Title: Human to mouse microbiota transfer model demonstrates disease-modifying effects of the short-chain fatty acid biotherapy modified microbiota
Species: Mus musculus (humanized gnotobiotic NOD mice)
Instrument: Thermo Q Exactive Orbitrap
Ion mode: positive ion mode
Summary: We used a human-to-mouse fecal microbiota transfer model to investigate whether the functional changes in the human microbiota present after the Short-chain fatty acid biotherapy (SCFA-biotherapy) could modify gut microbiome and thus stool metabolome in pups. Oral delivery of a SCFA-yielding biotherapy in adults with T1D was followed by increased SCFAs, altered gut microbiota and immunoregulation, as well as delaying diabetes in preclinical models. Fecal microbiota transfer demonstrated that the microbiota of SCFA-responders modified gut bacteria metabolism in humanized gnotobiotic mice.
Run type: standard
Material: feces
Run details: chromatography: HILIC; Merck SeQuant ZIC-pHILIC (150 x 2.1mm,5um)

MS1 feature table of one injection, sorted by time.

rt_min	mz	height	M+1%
8.38	679.5725	1.1e5	-
8.40	212.0569	1.6e5	-
8.40	174.1128	1.3e5	-
8.40	226.9906	1.3e5	-
8.40	183.1020	1.3e5	-
8.40	228.2689	1.1e5	-
8.40	138.0550	1.0e5	-
8.41	100.1120	1.7e5	-
8.41	453.4104	1.4e5	-
8.41	225.1965	1.4e5	-
8.41	114.0551	1.4e5	-
8.41	343.1543	1.3e5	-
8.41	182.1545	1.2e5	-
8.41	171.1205	1.1e5	-
8.43	340.2259	2.5e5	-
8.45	182.0816	1.2e5	-
8.46	169.0862	1.2e5	-
8.51	164.0922	1.5e5	-
8.51	148.0396	1.2e5	-
8.53	219.1747	1.3e5	-
8.53	319.8956	1.2e5	-
8.53	235.9131	1.1e5	-
8.54	610.8657	1.8e5	-
8.54	150.0270	1.5e5	-
8.54	302.5653	1.5e5	-
8.54	283.1224	1.1e5	-
8.56	307.2128	1.5e5	-
8.56	160.1335	1.2e5	-
8.57	111.0554	1.8e5	-
8.57	178.1231	1.4e5	-
8.57	476.3295	1.3e5	-
8.57	129.9571	1.2e5	-
8.59	222.0401	1.4e5	-
8.59	126.0552	1.3e5	-
8.59	332.1859	1.0e5	-
8.61	268.0743	7.5e5	-
8.61	479.1928	3.9e5	-
8.61	119.0353	2.7e5	-
8.61	203.0919	1.8e5	-
8.61	371.0817	1.6e5	-
